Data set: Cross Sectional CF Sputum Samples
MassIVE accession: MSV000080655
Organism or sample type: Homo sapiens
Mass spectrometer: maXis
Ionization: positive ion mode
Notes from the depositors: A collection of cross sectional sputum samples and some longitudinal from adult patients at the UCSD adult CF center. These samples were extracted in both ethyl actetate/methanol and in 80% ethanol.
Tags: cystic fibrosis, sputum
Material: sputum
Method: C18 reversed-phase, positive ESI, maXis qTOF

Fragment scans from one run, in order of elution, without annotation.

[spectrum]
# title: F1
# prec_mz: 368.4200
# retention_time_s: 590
Peak m/z,intensity [%]
79.034,12
89.040,10
97.045,9
127.024,8
129.038,8
151.114,7
160.025,6
176.100,12
184.879,7
213.106,7
215.100,7
230.140,7
264.257,9
274.248,9
280.136,10
301.070,8
324.321,7
333.139,7
345.306,7
349.199,7
352.348,9
368.420,100

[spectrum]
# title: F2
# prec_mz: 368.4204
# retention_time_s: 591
Peak m/z,intensity [%]
137.085,8
161.121,7
176.060,15
182.140,14
184.880,20
188.049,11
189.100,13
190.037,11
225.103,7
248.098,10
254.267,12
256.249,8
285.294,12
289.131,7
302.980,7
324.319,8
324.344,11
325.136,9
325.319,9
361.652,8
366.169,7
368.419,100

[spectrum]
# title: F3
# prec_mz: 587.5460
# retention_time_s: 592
Peak m/z,intensity [%]
140.050,7
141.111,8
147.101,7
172.967,6
175.112,8
181.036,9
184.873,9
221.180,8
240.202,8
242.088,7
265.182,8
283.312,9
293.181,9
376.218,8
450.869,7
456.089,7
459.292,9
459.321,6
474.311,9
501.795,8
574.049,8
587.544,100

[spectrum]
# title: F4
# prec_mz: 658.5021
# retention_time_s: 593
Peak m/z,intensity [%]
101.042,11
151.062,10
161.049,17
164.008,11
181.036,10
181.070,15
184.063,36
185.095,11
207.055,29
225.067,100
243.135,11
337.193,15
377.179,12
439.201,10
495.264,35
546.381,16
549.331,16
551.326,28
593.505,11
621.564,10
656.488,11
658.499,42

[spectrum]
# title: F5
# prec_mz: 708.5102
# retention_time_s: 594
Peak m/z,intensity [%]
87.023,15
117.075,16
146.095,16
184.066,17
262.943,14
327.197,16
363.166,13
438.287,13
492.969,13
495.263,47
496.263,15
497.344,17
507.279,13
551.327,100
552.333,50
552.412,14
607.387,86
608.398,35
663.451,59
664.453,41
665.454,14
704.510,15

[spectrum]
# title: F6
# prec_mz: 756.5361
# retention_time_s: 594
Peak m/z,intensity [%]
120.951,21
156.125,16
184.066,24
209.069,21
253.062,34
254.131,16
271.072,27
275.134,16
299.055,38
300.060,24
320.139,17
321.145,20
505.096,17
552.330,16
607.389,17
664.480,20
685.432,17
711.374,69
712.382,69
713.389,19
714.375,18
756.538,100

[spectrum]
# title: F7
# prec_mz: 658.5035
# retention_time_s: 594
Peak m/z,intensity [%]
124.062,17
161.051,20
184.061,37
189.048,16
205.121,16
208.058,16
225.063,100
226.070,30
260.839,13
264.111,14
323.139,13
323.203,13
337.192,15
355.295,15
439.198,19
475.273,13
480.540,13
495.262,51
502.914,14
551.325,15
656.592,17
658.494,55

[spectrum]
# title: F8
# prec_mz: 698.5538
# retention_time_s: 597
Peak m/z,intensity [%]
124.073,17
153.041,14
163.060,37
168.065,14
179.058,16
181.037,65
184.062,14
207.051,16
209.065,29
225.220,17
226.943,22
239.156,15
253.063,100
254.063,23
279.265,14
293.062,14
309.130,47
311.285,29
359.033,16
551.340,14
552.342,14
567.230,15

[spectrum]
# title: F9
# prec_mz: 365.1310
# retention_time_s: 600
Peak m/z,intensity [%]
50.006,88
90.956,75
149.056,67
165.059,67
171.147,92
197.009,85
203.045,82
218.175,87
227.129,100
250.066,70
268.280,55
321.152,65
336.366,90
363.151,62

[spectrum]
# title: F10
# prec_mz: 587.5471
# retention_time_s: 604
Peak m/z,intensity [%]
123.070,10
132.968,8
134.986,9
141.153,8
144.102,11
181.034,8
182.041,10
190.007,7
191.168,9
195.082,7
213.063,22
220.168,10
312.841,8
321.330,8
345.162,8
378.319,7
423.495,9
442.292,8
472.041,8
555.428,8
585.516,8
587.549,100

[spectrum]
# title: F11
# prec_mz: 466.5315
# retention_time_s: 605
Peak m/z,intensity [%]
81.051,6
85.083,6
102.070,7
117.092,8
163.184,6
179.092,6
180.085,5
184.061,7
213.988,6
214.202,9
228.226,6
233.147,6
242.238,11
243.238,11
243.281,7
244.281,8
256.256,6
271.300,6
284.137,6
323.294,6
463.123,5
466.529,100

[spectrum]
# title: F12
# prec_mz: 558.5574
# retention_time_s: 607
Peak m/z,intensity [%]
93.041,30
97.008,34
109.082,33
115.062,28
123.024,34
133.074,34
182.884,31
191.168,32
220.044,27
233.971,26
271.268,28
280.270,28
308.948,30
313.162,30
346.782,72
364.354,31
420.408,29
426.167,28
429.703,31
441.304,62
465.526,49
558.551,100

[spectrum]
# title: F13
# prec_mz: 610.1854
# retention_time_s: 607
Peak m/z,intensity [%]
67.071,19
151.029,24
221.001,17
239.087,49
262.805,20
268.972,18
283.255,27
285.004,42
299.053,42
303.223,20
310.301,21
336.169,18
349.166,18
355.061,100
356.068,49
357.068,20
358.214,22
367.262,18
416.046,43
418.996,43
565.571,19
606.687,20

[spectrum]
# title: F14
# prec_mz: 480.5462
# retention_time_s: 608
Peak m/z,intensity [%]
85.086,3
90.958,3
95.067,3
101.042,3
172.001,3
174.870,3
177.054,4
226.244,3
242.277,3
256.256,4
256.290,7
283.166,3
284.284,4
310.304,3
315.156,4
339.270,3
395.484,3
417.750,3
436.147,3
465.430,3
478.529,3
480.546,100

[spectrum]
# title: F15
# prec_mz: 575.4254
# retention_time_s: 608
Peak m/z,intensity [%]
113.120,9
118.963,9
121.084,11
151.077,10
157.071,8
167.018,8
169.108,9
181.040,9
184.875,12
195.121,9
232.013,10
256.247,9
291.326,8
295.289,10
298.176,8
328.886,9
341.307,8
351.168,16
463.301,43
464.300,10
573.488,8
575.428,100

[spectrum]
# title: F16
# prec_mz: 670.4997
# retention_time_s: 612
Peak m/z,intensity [%]
101.066,15
139.057,10
147.082,13
166.087,11
191.149,12
216.154,11
233.023,12
250.131,10
277.120,11
283.262,21
284.258,10
294.207,10
299.296,13
311.294,15
331.129,10
332.951,10
363.148,11
388.192,9
446.245,14
558.377,42
656.106,12
670.502,100

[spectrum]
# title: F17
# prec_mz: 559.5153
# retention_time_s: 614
Peak m/z,intensity [%]
102.050,7
104.991,5
146.997,6
151.082,5
177.115,6
189.103,6
191.052,8
214.205,6
262.866,6
269.241,6
297.901,6
315.149,5
355.217,6
366.367,6
377.133,6
422.472,6
423.024,7
441.295,7
474.437,6
557.721,6
557.810,6
559.516,100

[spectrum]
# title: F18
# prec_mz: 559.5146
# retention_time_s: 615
Peak m/z,intensity [%]
89.043,5
133.071,7
139.038,5
148.067,7
195.113,7
197.763,5
216.909,10
222.228,5
233.186,5
241.199,5
269.000,5
276.121,6
279.079,5
294.971,5
302.928,5
321.191,6
345.184,5
403.163,5
421.170,5
548.739,6
557.557,6
559.514,100

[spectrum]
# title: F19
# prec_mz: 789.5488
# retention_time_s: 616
Peak m/z,intensity [%]
108.133,18
124.072,100
125.067,25
163.985,16
177.104,17
184.061,57
195.002,16
209.069,16
233.074,18
265.250,16
297.083,25
297.128,16
587.381,19
605.240,17
605.548,41
607.392,20
709.378,30
710.399,18
786.584,16
786.623,23
787.543,23
789.548,95

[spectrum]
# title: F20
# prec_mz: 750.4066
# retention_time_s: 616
Peak m/z,intensity [%]
184.060,8
253.062,7
320.142,10
709.379,100
710.383,53
711.380,52
712.382,20
713.376,4
747.574,3

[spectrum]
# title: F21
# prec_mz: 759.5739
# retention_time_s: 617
Peak m/z,intensity [%]
97.057,18
151.040,10
181.071,11
184.060,19
201.109,10
235.048,10
253.060,18
299.055,11
301.066,10
337.097,12
338.101,11
359.017,10
503.102,11
647.437,22
648.447,11
649.465,10
692.442,11
733.516,14
756.535,18
756.601,13
757.557,21
759.569,100

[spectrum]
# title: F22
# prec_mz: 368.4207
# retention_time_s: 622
Peak m/z,intensity [%]
87.960,5
103.991,7
138.095,9
175.018,5
176.053,7
177.051,6
183.180,9
184.875,13
203.005,6
233.007,5
257.192,7
286.289,5
287.295,5
311.145,7
324.319,12
325.183,7
325.318,4
329.929,7
333.125,11
352.338,5
365.135,4
368.421,100

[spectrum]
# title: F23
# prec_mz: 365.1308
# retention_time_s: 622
Peak m/z,intensity [%]
129.054,100
162.043,63
166.074,57
184.880,76
194.988,89
197.101,49
200.160,60
212.119,60
225.103,48
240.125,59
263.088,69
346.163,48
363.284,44

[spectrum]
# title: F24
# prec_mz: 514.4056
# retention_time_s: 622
Peak m/z,intensity [%]
75.930,7
79.035,10
97.043,8
106.045,8
109.048,27
125.045,14
137.066,7
142.923,8
153.038,7
181.038,100
182.039,8
182.994,8
195.955,7
199.046,22
233.019,8
255.120,12
257.986,8
295.890,8
331.143,8
393.151,9
474.478,8
512.505,13

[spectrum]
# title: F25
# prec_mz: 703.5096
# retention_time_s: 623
Peak m/z,intensity [%]
135.100,6
149.111,7
163.061,6
166.088,10
224.064,6
256.124,11
283.259,9
297.263,9
355.138,7
479.259,13
501.672,7
528.319,8
551.332,7
592.377,8
592.424,10
607.403,11
685.436,11
686.435,10
687.437,11
700.480,19
701.423,10
703.510,100

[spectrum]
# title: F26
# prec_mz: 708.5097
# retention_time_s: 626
Peak m/z,intensity [%]
133.076,12
186.116,15
277.219,14
305.170,13
479.281,14
495.261,84
496.271,30
507.373,13
551.324,71
552.329,36
576.413,12
607.128,13
607.387,100
608.390,71
609.409,15
663.446,97
664.462,59
665.464,15
704.516,23
705.522,28
705.992,12
708.513,18

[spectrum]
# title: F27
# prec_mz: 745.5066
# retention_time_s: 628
Peak m/z,intensity [%]
82.925,10
83.042,23
84.022,11
84.063,16
163.998,11
175.130,10
184.064,24
200.146,11
276.194,11
283.251,18
287.167,11
297.109,10
482.459,11
607.389,14
635.474,12
664.454,18
681.500,12
685.428,14
686.432,34
693.545,12
709.378,100
743.561,11

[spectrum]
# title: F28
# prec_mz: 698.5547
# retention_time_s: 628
Peak m/z,intensity [%]
85.079,11
154.955,10
163.063,16
166.087,19
167.077,10
175.120,10
181.038,41
181.072,15
191.054,15
207.057,27
209.072,21
228.883,10
233.156,11
235.049,27
253.062,100
299.130,12
309.126,31
320.144,11
327.140,26
385.205,9
552.334,12
608.397,10

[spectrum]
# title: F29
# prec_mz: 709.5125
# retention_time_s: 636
Peak m/z,intensity [%]
224.114,11
230.058,10
254.064,10
277.206,10
320.173,9
352.845,10
479.320,11
495.262,60
496.265,22
497.261,10
533.263,11
551.326,100
552.330,24
553.341,13
607.388,69
608.388,40
609.390,10
663.453,88
664.449,35
665.447,22
706.522,16
707.604,13

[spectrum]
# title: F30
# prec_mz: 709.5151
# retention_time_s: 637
Peak m/z,intensity [%]
115.057,12
233.021,16
241.217,13
265.095,12
305.008,12
457.258,13
495.264,27
495.365,12
551.327,88
552.321,17
553.337,17
559.337,14
594.436,15
607.391,100
608.399,33
609.395,18
610.388,12
651.526,15
663.451,65
664.457,32
665.442,17
705.519,12

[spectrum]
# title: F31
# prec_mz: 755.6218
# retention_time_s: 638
Peak m/z,intensity [%]
115.059,7
181.040,11
181.083,9
207.056,15
209.068,25
214.142,7
235.051,11
253.063,55
254.064,10
255.069,11
260.936,8
271.071,10
281.039,7
299.056,14
369.119,8
383.204,8
607.388,18
685.422,8
685.455,8
710.378,21
711.378,100
712.380,47

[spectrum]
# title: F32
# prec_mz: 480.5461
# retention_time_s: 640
Peak m/z,intensity [%]
88.056,11
116.034,12
147.067,10
176.054,15
181.162,11
206.884,12
212.229,12
225.038,12
228.223,14
242.280,14
256.253,17
256.313,11
278.147,12
278.180,10
284.328,12
294.019,10
335.392,13
337.098,13
366.028,10
465.537,12
473.684,10
480.545,100

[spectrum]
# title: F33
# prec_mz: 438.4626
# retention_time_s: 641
Peak m/z,intensity [%]
55.066,9
88.057,11
114.091,10
132.970,9
151.991,10
158.082,9
163.075,11
172.100,10
194.078,9
195.118,10
200.192,14
214.057,10
214.215,11
239.251,11
243.287,9
251.110,10
252.959,10
254.955,11
274.097,10
298.309,9
340.982,9
438.463,100

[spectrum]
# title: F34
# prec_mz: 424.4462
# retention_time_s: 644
Peak m/z,intensity [%]
85.046,17
100.095,11
103.989,11
114.072,12
116.089,11
134.968,11
152.982,12
162.971,13
176.053,11
180.977,12
184.198,12
184.880,12
186.211,17
197.023,11
200.192,20
221.042,11
228.221,18
229.232,11
242.237,15
256.260,12
368.177,11
424.447,100

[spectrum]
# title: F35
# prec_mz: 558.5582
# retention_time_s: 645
Peak m/z,intensity [%]
158.950,18
161.081,19
163.093,26
189.008,29
215.110,21
233.023,22
243.073,21
255.273,18
269.238,22
282.310,19
283.321,22
295.887,24
299.245,23
305.102,22
307.025,19
368.371,24
369.295,19
421.215,19
439.071,23
443.141,18
487.429,18
558.557,100

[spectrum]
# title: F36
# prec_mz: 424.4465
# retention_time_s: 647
Peak m/z,intensity [%]
102.079,9
103.985,5
134.963,5
152.989,5
172.156,6
185.972,5
200.193,27
201.192,7
203.110,6
213.072,6
224.227,5
228.221,10
229.227,7
256.263,5
264.179,6
284.281,6
298.305,6
357.256,5
380.863,5
388.689,7
403.286,5
424.446,100

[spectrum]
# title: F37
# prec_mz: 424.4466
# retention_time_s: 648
Peak m/z,intensity [%]
88.056,7
90.946,6
100.069,8
116.096,5
119.988,5
149.943,6
158.139,5
176.068,5
184.882,5
184.984,6
200.190,34
201.193,8
214.246,5
228.219,14
256.255,17
278.919,5
282.229,6
284.284,9
285.297,6
297.338,7
308.105,7
424.446,100

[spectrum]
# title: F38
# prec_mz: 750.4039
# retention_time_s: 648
Peak m/z,intensity [%]
86.079,7
109.084,7
117.082,9
163.064,8
172.094,6
181.034,7
184.064,10
253.060,24
268.986,6
271.072,7
346.862,7
408.307,8
550.415,7
607.383,9
695.553,7
709.378,100
710.379,53
711.382,74
712.379,20
713.380,7
747.571,13
748.582,11

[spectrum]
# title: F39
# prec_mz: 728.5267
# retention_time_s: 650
Peak m/z,intensity [%]
107.036,5
139.059,5
177.104,6
206.879,5
207.100,5
216.911,6
225.130,5
235.093,7
237.061,5
279.083,13
307.157,5
353.153,9
465.289,5
609.395,5
669.529,5
673.486,5
684.431,5
685.437,100
685.541,7
686.438,44
687.434,10
688.582,5

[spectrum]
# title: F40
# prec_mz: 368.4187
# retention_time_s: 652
Peak m/z,intensity [%]
83.065,6
107.951,7
123.021,7
156.073,11
172.076,8
184.876,7
206.948,6
213.101,8
218.081,7
231.078,8
242.141,8
251.199,6
266.031,6
297.085,6
306.130,5
324.083,9
324.322,8
324.359,7
325.332,6
349.318,6
353.394,8
368.421,100

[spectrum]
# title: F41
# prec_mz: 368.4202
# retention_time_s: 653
Peak m/z,intensity [%]
104.989,8
121.051,8
139.033,5
150.082,7
177.057,8
184.871,9
207.847,7
268.970,5
296.322,10
317.295,5
324.334,9
368.420,100

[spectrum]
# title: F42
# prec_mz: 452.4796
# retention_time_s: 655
Peak m/z,intensity [%]
88.060,3
90.955,3
102.074,3
113.076,3
149.114,4
187.023,4
191.016,3
200.191,7
201.191,3
210.893,3
214.208,3
224.215,2
228.223,11
244.924,3
256.252,7
284.289,5
316.198,2
354.202,2
378.401,3
399.984,3
450.464,4
452.478,100

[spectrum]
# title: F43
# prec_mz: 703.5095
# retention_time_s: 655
Peak m/z,intensity [%]
97.051,9
133.935,9
163.062,12
264.262,98
265.265,13
282.269,17
282.307,9
283.264,14
310.126,9
350.158,10
490.488,15
491.495,9
551.320,11
591.385,16
607.389,14
663.447,24
675.251,10
683.556,10
685.436,45
686.434,15
687.434,10
703.512,100

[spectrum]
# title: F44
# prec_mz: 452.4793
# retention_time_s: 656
Peak m/z,intensity [%]
50.049,2
88.058,3
102.076,3
116.102,2
121.084,3
143.992,2
156.971,3
157.136,3
158.139,2
187.026,3
198.126,3
200.192,7
228.223,10
229.223,7
240.199,2
242.280,3
256.260,5
300.318,2
340.353,3
358.100,3
382.316,3
452.479,100

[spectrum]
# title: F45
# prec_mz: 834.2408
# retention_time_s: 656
Peak m/z,intensity [%]
166.085,13
167.043,11
167.088,20
173.066,18
239.086,30
241.085,10
282.043,13
287.003,11
299.054,44
300.061,10
355.066,100
356.062,29
359.021,27
362.012,10
373.079,15
415.035,12
429.092,30
430.091,10
503.108,17
504.108,12
695.561,10
831.596,15

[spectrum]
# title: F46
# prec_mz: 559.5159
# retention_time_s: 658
Peak m/z,intensity [%]
95.069,7
124.071,6
147.000,6
171.985,6
206.882,6
208.211,5
216.923,7
218.020,5
218.916,5
226.948,5
233.967,5
240.042,7
247.204,5
270.940,5
355.656,5
368.211,8
442.359,6
478.121,6
506.600,8
521.568,5
557.436,6
559.517,100

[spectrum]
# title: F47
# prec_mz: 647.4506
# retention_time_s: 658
Peak m/z,intensity [%]
175.118,17
212.971,17
218.913,17
221.126,28
226.065,15
227.190,18
264.263,34
282.972,15
283.260,17
288.946,16
343.215,16
405.178,19
411.311,15
412.102,18
423.237,15
515.322,17
535.321,33
535.383,17
537.301,15
542.392,17
555.503,18
647.448,100

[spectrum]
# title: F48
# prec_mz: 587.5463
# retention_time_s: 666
Peak m/z,intensity [%]
80.927,5
131.973,6
139.106,6
173.983,6
197.076,6
205.876,6
216.912,5
218.908,6
257.122,5
268.286,6
289.101,5
304.311,5
326.274,6
437.136,6
460.333,6
466.121,6
481.321,6
554.908,6
556.061,6
585.345,6
585.480,5
587.548,100

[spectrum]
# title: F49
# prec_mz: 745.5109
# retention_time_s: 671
Peak m/z,intensity [%]
80.027,14
80.926,15
83.041,27
140.132,19
158.820,13
193.074,12
204.174,13
205.077,14
222.071,13
240.048,19
251.079,41
270.973,25
391.722,13
393.191,13
632.392,16
685.429,24
685.533,13
686.435,14
687.450,13
709.381,100
743.521,13
743.587,15

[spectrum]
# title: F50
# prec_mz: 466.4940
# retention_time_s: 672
Peak m/z,intensity [%]
108.063,14
128.012,13
134.985,14
135.014,15
147.982,15
204.970,12
214.205,17
214.246,34
228.221,12
233.008,16
239.032,12
240.263,14
242.239,17
242.274,14
268.259,15
298.329,12
311.085,14
319.216,12
337.094,13
440.240,14
463.240,12
466.494,100

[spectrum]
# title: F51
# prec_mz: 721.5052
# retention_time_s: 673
Peak m/z,intensity [%]
87.955,12
169.033,12
174.040,12
177.109,18
234.173,13
243.221,14
335.250,12
401.822,15
412.266,14
466.417,13
495.264,22
496.269,16
551.324,50
552.328,43
587.534,13
597.371,14
607.385,60
608.391,40
663.453,54
664.459,29
685.430,100
686.445,12

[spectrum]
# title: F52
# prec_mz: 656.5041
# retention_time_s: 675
Peak m/z,intensity [%]
105.052,10
119.030,8
123.070,11
134.988,8
161.065,8
170.196,10
197.137,8
207.054,27
208.054,12
216.910,21
225.067,100
226.070,26
240.097,9
243.077,25
244.084,8
264.113,16
434.251,9
544.354,17
546.363,11
547.379,9
653.565,14
654.601,8

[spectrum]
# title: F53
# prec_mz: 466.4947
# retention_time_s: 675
Peak m/z,intensity [%]
115.059,12
116.956,8
138.888,10
147.992,14
158.953,11
172.974,12
179.104,13
184.876,15
188.019,9
208.090,11
214.213,10
226.202,8
229.217,9
232.082,12
287.163,11
299.055,9
312.317,9
339.339,12
382.393,10
438.170,10
464.033,11
466.497,100

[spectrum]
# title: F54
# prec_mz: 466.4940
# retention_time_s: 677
Peak m/z,intensity [%]
85.084,15
88.055,13
104.877,12
106.947,14
116.087,12
130.111,13
134.008,20
135.053,14
151.082,14
165.097,16
184.892,14
189.005,12
198.885,17
220.173,13
238.056,13
242.241,25
271.273,14
342.260,13
347.192,14
381.915,13
438.395,13
466.495,100

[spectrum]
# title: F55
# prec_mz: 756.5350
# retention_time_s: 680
Peak m/z,intensity [%]
163.062,23
167.048,32
181.036,28
209.066,25
239.088,18
253.061,60
271.075,33
281.035,20
299.053,56
300.053,26
320.144,25
355.065,33
359.024,26
361.017,21
415.029,47
429.081,24
430.085,21
647.445,28
711.380,76
712.381,100
713.392,22
756.535,100

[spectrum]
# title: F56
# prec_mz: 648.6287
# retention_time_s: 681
Peak m/z,intensity [%]
133.069,7
143.068,9
148.004,9
196.861,8
203.055,7
216.916,7
252.261,12
256.227,8
264.260,100
265.263,28
270.309,9
282.272,24
283.169,7
283.256,8
289.240,8
315.979,9
327.338,8
337.096,13
337.272,7
384.937,7
537.597,8
596.498,8

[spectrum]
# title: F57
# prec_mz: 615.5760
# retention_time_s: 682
Peak m/z,intensity [%]
119.073,16
137.092,15
150.962,14
165.094,16
222.077,16
229.021,15
255.226,15
256.226,14
267.261,17
283.253,27
285.038,15
286.017,17
291.115,14
299.058,15
302.053,16
303.057,23
311.284,15
356.068,31
357.063,14
358.061,18
359.067,24
615.574,100

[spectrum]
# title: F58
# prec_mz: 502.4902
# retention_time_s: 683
Peak m/z,intensity [%]
62.031,23
127.949,26
131.083,23
133.087,21
152.890,24
184.876,27
199.216,24
216.908,24
233.013,25
233.061,27
240.254,21
242.275,23
243.107,29
277.000,25
321.914,23
368.229,31
447.301,29
478.280,21
482.720,23
499.549,26
500.514,69
502.490,100

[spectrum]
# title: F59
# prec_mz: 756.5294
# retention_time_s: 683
Peak m/z,intensity [%]
149.030,25
181.037,22
191.054,21
221.073,38
225.034,34
226.944,20
239.088,32
253.061,100
254.062,32
299.055,80
300.055,28
355.063,42
359.022,55
360.026,20
415.031,20
429.083,23
503.100,28
504.105,27
711.376,63
712.377,100
713.381,41
756.539,68

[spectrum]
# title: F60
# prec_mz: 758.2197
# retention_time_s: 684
Peak m/z,intensity [%]
87.031,17
167.046,40
184.068,18
216.910,21
225.033,26
239.089,31
253.061,48
295.096,25
299.055,100
300.057,55
301.055,16
344.970,22
355.064,39
356.060,22
359.026,55
360.022,17
415.038,33
429.084,35
503.108,31
505.101,19
593.506,16
756.536,46
